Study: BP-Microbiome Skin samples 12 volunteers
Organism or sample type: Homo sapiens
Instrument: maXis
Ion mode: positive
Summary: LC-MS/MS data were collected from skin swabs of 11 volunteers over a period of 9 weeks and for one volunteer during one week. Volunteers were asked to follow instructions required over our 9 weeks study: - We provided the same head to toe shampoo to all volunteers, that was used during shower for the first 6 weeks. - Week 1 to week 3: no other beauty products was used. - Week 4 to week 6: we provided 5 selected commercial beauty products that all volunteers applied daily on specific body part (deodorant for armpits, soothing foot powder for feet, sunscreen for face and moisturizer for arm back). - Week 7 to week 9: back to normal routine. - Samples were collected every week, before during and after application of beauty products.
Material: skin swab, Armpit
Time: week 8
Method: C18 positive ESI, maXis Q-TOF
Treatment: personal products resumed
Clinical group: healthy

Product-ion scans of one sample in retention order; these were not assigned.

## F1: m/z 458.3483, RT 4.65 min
(85.0288 20)
(105.0677 21)
(145.0540 28)
(151.1577 20)
(198.1276 26)
(204.0757 18)
(231.1197 18)
(401.6678 22)
(402.3094 19)
(458.3434 100)

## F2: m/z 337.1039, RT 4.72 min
(107.0865 72)
(199.0634 78)
(237.1455 94)
(238.1476 82)
(289.8415 80)
(290.9119 83)
(319.2724 65)
(320.2997 94)
(335.1107 65)
(335.2126 100)

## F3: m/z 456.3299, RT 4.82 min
(99.0456 38)
(140.0677 44)
(151.1284 41)
(261.0779 39)
(261.1036 36)
(285.8246 36)
(314.7560 43)
(392.1670 36)
(438.2498 39)
(456.3295 100)

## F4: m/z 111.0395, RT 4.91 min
(90.5281 37)
(96.0126 36)
(98.5104 68)
(99.5319 100)
(100.0274 31)
(101.7786 10)

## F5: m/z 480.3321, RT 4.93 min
(75.9042 17)
(99.0795 12)
(135.1152 15)
(145.0496 19)
(155.1110 17)
(186.9275 14)
(187.1124 19)
(283.0321 14)
(289.1482 15)
(480.3277 100)

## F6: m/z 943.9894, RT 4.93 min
(223.0826 15)
(278.0975 20)
(291.1494 15)
(307.9688 13)
(331.1776 14)
(487.2431 17)
(543.3585 14)
(638.4581 13)
(646.0855 14)
(943.9843 100)

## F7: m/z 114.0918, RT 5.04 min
(82.5361 17)
(114.0918 100)

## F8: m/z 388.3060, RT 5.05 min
(139.1026 26)
(145.0511 24)
(182.1935 24)
(191.1751 24)
(202.1042 24)
(211.1815 27)
(279.0897 25)
(308.1050 28)
(354.3759 23)
(388.3096 100)

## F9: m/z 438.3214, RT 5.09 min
(99.0799 11)
(100.0812 6)
(125.0971 7)
(169.1225 5)
(179.1448 8)
(263.1347 5)
(277.2202 9)
(285.1483 6)
(391.0305 5)
(438.3205 100)

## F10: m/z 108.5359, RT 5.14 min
(88.8301 3)
(97.5145 30)
(98.5102 100)
(98.5438 10)
(98.6109 7)
(99.5271 14)

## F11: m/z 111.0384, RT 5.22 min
(76.9103 8)
(87.0044 61)
(88.0245 100)
(96.0127 83)
(97.0279 82)
(99.0121 87)
(105.0129 68)

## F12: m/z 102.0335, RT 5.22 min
(79.0167 41)
(83.0046 19)
(88.0216 100)
(97.0293 71)

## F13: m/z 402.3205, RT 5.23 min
(108.9689 20)
(145.0497 41)
(197.1888 24)
(271.1599 20)
(324.2253 24)
(330.2631 25)
(331.2284 23)
(331.6989 34)
(400.3047 39)
(402.3206 100)

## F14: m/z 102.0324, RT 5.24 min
(79.0175 15)
(79.9844 4)
(80.0377 8)
(84.9574 19)
(88.0211 100)
(97.0272 47)

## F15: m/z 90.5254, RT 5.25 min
(88.0234 100)

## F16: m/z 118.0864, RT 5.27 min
(100.0215 21)
(118.0867 100)

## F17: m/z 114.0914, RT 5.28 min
(76.7692 15)
(114.0922 100)

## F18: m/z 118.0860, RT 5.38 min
(101.0060 18)
(118.0859 100)

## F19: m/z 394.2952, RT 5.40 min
(93.0670 19)
(137.1260 10)
(201.1584 11)
(231.1278 13)
(317.6688 12)
(334.2050 11)
(357.2291 10)
(365.1970 10)
(373.0992 10)
(394.2926 100)

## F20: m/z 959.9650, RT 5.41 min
(272.1885 58)
(370.2961 51)
(373.1529 58)
(437.1870 49)
(546.3047 53)
(573.3192 48)
(688.1465 46)
(731.3459 50)
(843.4745 54)
(959.9625 100)

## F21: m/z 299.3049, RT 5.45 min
(163.0753 100)
(216.9466 42)
(220.0938 46)
(239.2316 62)
(253.9326 46)
(268.2592 62)
(269.2611 51)
(282.2099 47)
(282.2814 48)
(283.2762 49)

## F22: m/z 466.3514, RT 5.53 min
(77.9423 23)
(127.1083 18)
(174.1381 22)
(191.1474 19)
(204.1439 23)
(284.8475 18)
(323.1772 19)
(347.2085 17)
(463.5319 17)
(466.3513 100)

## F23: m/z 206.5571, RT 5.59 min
(97.9645 31)
(105.0320 100)
(105.0556 51)
(106.0379 42)
(160.9882 37)
(162.0093 37)
(180.0078 46)
(195.0451 30)
(197.0130 85)
(204.0571 55)

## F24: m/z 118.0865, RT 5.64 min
(116.9670 12)
(118.0857 100)
(118.3556 7)

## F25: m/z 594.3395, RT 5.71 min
(141.0883 22)
(232.1274 23)
(245.1405 24)
(272.1821 21)
(336.6883 21)
(337.1063 100)
(344.2221 20)
(356.2306 19)
(415.2269 20)
(473.1989 20)

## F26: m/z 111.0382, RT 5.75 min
(87.0053 65)
(100.0274 79)
(111.0369 100)

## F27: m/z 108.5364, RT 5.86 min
(98.5106 100)

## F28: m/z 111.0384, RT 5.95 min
(88.0256 89)
(90.9467 73)
(99.0161 56)
(100.0295 100)
(102.0316 32)
(107.0167 80)

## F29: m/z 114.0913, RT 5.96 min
(110.5120 20)
(114.0915 100)

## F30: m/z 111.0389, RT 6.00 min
(88.0237 78)
(91.0244 24)
(92.9865 100)
(97.0077 84)
(97.0263 78)
(107.0105 66)

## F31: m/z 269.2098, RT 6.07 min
(101.0560 21)
(223.2024 28)
(224.9095 29)
(228.9010 26)
(240.1459 22)
(251.2018 23)
(251.8464 21)
(253.1099 21)
(260.2982 21)
(269.2074 100)

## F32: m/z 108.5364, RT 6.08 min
(90.5358 46)
(97.5106 48)
(98.0098 34)
(98.5119 100)

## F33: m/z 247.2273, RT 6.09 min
(89.0605 56)
(97.9941 34)
(107.0723 100)
(111.1210 41)
(149.0925 55)
(161.1251 45)
(165.0856 58)
(185.1869 38)
(229.0726 49)
(247.2304 53)

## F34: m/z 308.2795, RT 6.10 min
(89.0570 24)
(89.0739 28)
(133.0876 28)
(151.0946 65)
(163.0688 26)
(238.0711 27)
(239.1120 25)
(251.8560 25)
(291.2534 100)
(292.2596 35)

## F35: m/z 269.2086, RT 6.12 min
(105.0292 56)
(111.1210 60)
(113.0932 61)
(149.0974 42)
(149.1314 39)
(165.1239 49)
(233.1311 6)
(251.2002 48)
(269.2068 100)

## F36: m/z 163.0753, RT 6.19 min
(105.0337 100)
(119.0899 10)
(120.9782 92)
(125.9835 88)
(131.0516 95)
(140.9821 70)

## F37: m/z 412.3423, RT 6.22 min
(115.0762 29)
(125.0948 19)
(140.0771 21)
(154.0950 20)
(241.1078 24)
(269.2448 23)
(307.7943 23)
(359.2308 21)
(393.3095 22)
(412.3387 100)

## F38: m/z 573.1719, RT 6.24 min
(89.0570 48)
(157.0954 53)
(234.0880 57)
(240.1889 51)
(341.2669 46)
(355.2220 47)
(381.1033 56)
(427.0900 48)
(517.0138 52)
(573.1746 100)

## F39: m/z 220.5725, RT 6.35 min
(91.0206 41)
(105.0356 64)
(161.0947 9)
(163.0738 34)
(178.9987 31)
(197.0130 21)
(200.0576 15)
(209.0692 100)
(215.0196 25)
(218.0637 46)

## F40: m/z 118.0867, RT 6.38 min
(117.2789 5)
(117.9904 12)
(118.0867 100)
(118.1033 15)

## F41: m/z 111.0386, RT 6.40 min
(88.0282 49)
(90.5236 100)
(92.7509 44)
(98.5143 47)
(99.0141 74)
(99.0715 18)
(99.5302 64)
(100.5112 67)
(108.4590 19)
(108.5377 41)

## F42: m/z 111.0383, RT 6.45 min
(99.0200 68)
(99.1011 53)
(99.1189 19)
(100.0175 24)
(100.0314 32)
(100.0513 100)
(107.0125 57)
(109.0311 21)

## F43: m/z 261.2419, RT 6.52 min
(89.0564 51)
(99.1150 44)
(107.0725 100)
(165.1595 32)
(197.0576 33)
(237.9053 29)
(242.9046 27)
(245.1280 26)
(251.1370 13)
(259.1193 40)

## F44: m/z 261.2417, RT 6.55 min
(107.0725 84)
(108.0742 67)
(189.9429 9)
(201.1613 100)
(202.9443 31)
(203.2390 40)
(221.8433 81)
(231.1048 21)

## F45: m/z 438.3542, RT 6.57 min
(96.0905 45)
(97.1006 41)
(127.0724 37)
(189.1300 53)
(205.1677 41)
(231.1591 49)
(303.1768 39)
(323.1950 42)
(379.2952 40)
(438.3561 100)

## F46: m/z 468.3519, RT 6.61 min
(115.1147 49)
(173.1514 100)
(174.1566 46)
(189.1220 46)
(191.1641 46)
(243.1651 38)
(380.2370 57)
(402.4576 41)
(410.7954 43)
(468.3530 63)

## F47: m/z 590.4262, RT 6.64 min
(133.0865 27)
(254.1453 27)
(269.2550 28)
(291.2310 25)
(291.7334 28)
(366.0984 25)
(490.0735 33)
(539.3721 33)
(573.3865 32)
(590.4187 100)

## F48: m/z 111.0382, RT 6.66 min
(99.0142 86)
(100.0097 57)
(101.1301 17)
(105.0231 100)

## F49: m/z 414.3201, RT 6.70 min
(89.0626 32)
(121.0628 52)
(133.0871 34)
(165.1595 34)
(271.1591 100)
(271.2285 34)
(272.1592 44)
(303.0141 34)
(397.2952 59)
(398.3058 35)

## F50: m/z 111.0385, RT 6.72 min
(87.0054 79)
(88.0212 71)
(88.0247 85)
(96.0086 81)
(97.0125 60)
(97.0293 100)
(99.0125 96)
(100.0075 88)
(109.0144 81)
(109.0393 91)

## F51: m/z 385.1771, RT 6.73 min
(81.0653 24)
(192.0637 26)
(282.2733 23)
(295.3260 23)
(324.3304 28)
(325.3249 26)
(342.1486 24)
(368.1852 23)
(383.1921 25)
(385.1794 100)

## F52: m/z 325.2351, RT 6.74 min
(95.0895 38)
(141.0906 26)
(172.0223 33)
(217.1926 32)
(224.2003 30)
(253.1475 49)
(255.0964 38)
(295.0937 38)
(323.2342 42)
(325.2381 100)

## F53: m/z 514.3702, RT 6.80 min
(89.0645 54)
(100.0552 52)
(116.0185 63)
(133.0871 55)
(134.0820 56)
(177.1130 100)
(188.1062 54)
(287.1537 57)
(298.7418 59)
(508.3401 52)

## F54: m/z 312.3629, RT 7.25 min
(99.0457 17)
(125.0593 21)
(141.1096 11)
(149.0609 18)
(231.1320 14)
(265.2155 15)
(275.2770 22)
(295.2989 14)
(297.2767 12)
(312.3633 100)

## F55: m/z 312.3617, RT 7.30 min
(100.0731 4)
(101.0779 5)
(109.0996 4)
(125.0970 5)
(135.0412 4)
(147.1158 4)
(221.8343 4)
(281.7859 5)
(292.2391 4)
(312.3618 100)

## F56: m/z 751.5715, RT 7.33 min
(115.1124 100)
(173.1535 97)
(176.1586 27)
(207.1057 28)
(214.1565 25)
(249.2127 25)
(269.7167 27)
(300.2418 27)
(743.5459 35)
(751.5765 82)

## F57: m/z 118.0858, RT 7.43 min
(118.0422 13)
(118.0847 100)

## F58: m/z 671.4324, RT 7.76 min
(111.0464 15)
(133.0852 20)
(133.1031 16)
(283.2617 90)
(284.2738 33)
(311.2924 51)
(312.2979 18)
(653.4780 19)
(664.9479 21)
(671.4285 100)

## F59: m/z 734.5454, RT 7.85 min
(115.1104 100)
(117.0913 67)
(173.1494 84)
(175.1331 52)
(231.2167 41)
(232.1789 43)
(233.1722 60)
(291.2167 54)
(349.2540 58)
(713.2834 47)

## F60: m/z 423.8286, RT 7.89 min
(108.0825 32)
(115.1126 100)
(117.0907 64)
(173.1566 41)
(175.1339 72)
(185.1273 34)
(195.1212 54)
(197.1330 37)
(233.1780 37)
(377.4124 33)

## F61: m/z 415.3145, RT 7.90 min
(115.1082 46)
(117.0926 100)
(123.0819 75)
(145.1215 48)
(153.0949 62)
(173.1566 48)
(175.1312 57)
(233.1743 86)
(367.2858 49)
(413.3079 81)

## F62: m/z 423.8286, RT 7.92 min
(115.1146 67)
(117.0938 67)
(135.1407 49)
(173.1534 83)
(195.1219 100)
(231.1894 53)
(233.1754 62)
(257.1136 42)
(406.3599 41)
(408.3692 44)

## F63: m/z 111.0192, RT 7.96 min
(88.0076 91)
(98.0078 100)
(99.0200 97)
(100.0115 74)
(106.0134 81)

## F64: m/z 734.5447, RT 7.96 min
(115.0748 32)
(115.1104 71)
(117.0907 100)
(173.1530 75)
(175.1311 64)
(231.1944 27)
(232.1849 27)
(349.2482 39)
(523.3793 45)
(731.5858 29)

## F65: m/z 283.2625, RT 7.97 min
(85.1004 63)
(99.0793 70)
(125.0968 100)
(125.1281 63)
(149.1305 63)
(155.1357 63)
(157.1278 66)
(165.1646 93)
(167.1422 92)
(199.1672 61)

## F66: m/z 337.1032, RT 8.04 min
(164.1544 34)
(282.1631 44)
(288.2867 24)
(295.9037 27)
(318.3033 39)
(319.2865 50)
(321.2004 30)
(321.3096 36)
(335.2562 81)
(337.1028 100)

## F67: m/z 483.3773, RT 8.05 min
(97.1007 54)
(133.0918 65)
(140.0702 66)
(165.0599 89)
(357.2444 75)
(386.1712 78)
(436.3670 66)
(465.3701 59)
(466.3956 52)
(481.3651 100)

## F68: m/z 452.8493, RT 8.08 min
(115.1119 100)
(117.0901 61)
(173.1167 22)
(173.1542 76)
(175.1311 50)
(231.1945 21)
(233.1802 24)
(250.2119 21)
(261.2044 20)
(291.2175 32)

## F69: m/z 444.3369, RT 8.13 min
(101.0952 44)
(115.1119 35)
(116.1170 29)
(117.0903 100)
(173.1554 53)
(175.1366 87)
(233.1731 39)
(305.0869 24)
(309.2188 24)
(442.3284 26)

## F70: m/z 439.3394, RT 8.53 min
(121.0961 8)
(180.1517 9)
(186.9110 9)
(198.1416 11)
(210.9452 9)
(231.2164 10)
(242.8455 8)
(423.3224 10)
(437.3345 9)
(439.3386 100)

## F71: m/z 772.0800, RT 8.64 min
(100.0413 30)
(115.0848 31)
(115.1132 100)
(116.1128 48)
(173.1537 81)
(175.1308 48)
(269.7198 71)
(311.2160 32)
(328.2610 33)
(330.7617 31)

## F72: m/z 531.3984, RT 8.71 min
(115.1124 42)
(117.0916 100)
(118.0919 21)
(173.1553 28)
(175.1335 32)
(233.1768 20)
(234.1728 21)
(291.2181 27)
(465.3400 25)
(529.3699 24)

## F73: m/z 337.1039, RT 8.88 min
(91.8913 43)
(111.1209 56)
(121.0635 49)
(151.0895 42)
(173.0670 50)
(188.9087 42)
(239.2503 43)
(268.2608 47)
(303.2947 53)
(337.1077 100)

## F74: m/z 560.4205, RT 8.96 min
(101.0957 12)
(108.0823 11)
(115.1097 70)
(117.0906 100)
(173.1534 35)
(175.1338 59)
(189.1464 18)
(233.1746 26)
(291.2179 14)
(407.3034 14)

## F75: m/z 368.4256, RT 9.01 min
(80.9473 7)
(173.1297 7)
(185.8799 8)
(252.8727 7)
(254.8745 7)
(320.8658 7)
(324.8878 6)
(344.8864 10)
(366.1373 15)
(368.4250 100)

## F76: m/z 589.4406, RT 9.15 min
(99.0798 12)
(101.0948 15)
(115.0767 10)
(115.1115 43)
(117.0904 100)
(173.1528 29)
(175.1327 39)
(176.1369 11)
(233.1742 33)
(235.1788 10)

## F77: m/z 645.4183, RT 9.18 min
(209.1190 10)
(245.1717 10)
(301.2142 12)
(597.9539 10)
(611.4210 100)
(611.9238 73)
(612.4263 54)
(625.9416 16)
(629.4042 11)
(642.9266 11)

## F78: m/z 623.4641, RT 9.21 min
(115.1123 58)
(116.1108 54)
(173.1546 100)
(181.1995 40)
(269.7198 44)
(405.3502 41)
(619.9117 59)
(620.4155 47)
(620.9198 51)
(620.9971 56)

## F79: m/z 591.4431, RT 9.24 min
(115.1121 100)
(117.0898 97)
(141.0247 28)
(173.1547 76)
(173.1775 29)
(175.1326 47)
(204.1555 33)
(231.1899 39)
(233.1740 34)
(591.4366 89)

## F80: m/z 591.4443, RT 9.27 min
(115.1113 69)
(117.0907 35)
(125.1260 28)
(173.1553 100)
(192.1356 27)
(231.2137 33)
(233.1766 28)
(269.7185 29)
(310.3073 37)
(591.4532 76)

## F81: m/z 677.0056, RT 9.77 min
(115.1117 40)
(117.0896 100)
(133.8198 21)
(173.1526 53)
(233.1772 52)
(281.6895 24)
(387.9470 21)
(394.0396 22)
(429.7566 21)
(674.4679 24)

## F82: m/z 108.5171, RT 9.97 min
(86.0033 51)
(86.9424 46)
(87.0020 61)
(89.0093 47)
(91.0245 40)
(97.0087 54)
(98.0139 100)
(99.9520 41)
(100.0156 44)
(107.0167 51)

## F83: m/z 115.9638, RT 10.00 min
(89.9503 100)
(93.1131 33)
(97.9527 67)
(97.9901 91)
(102.0035 62)
(103.9521 94)
(108.1424 23)
(113.9624 50)
(115.9651 46)
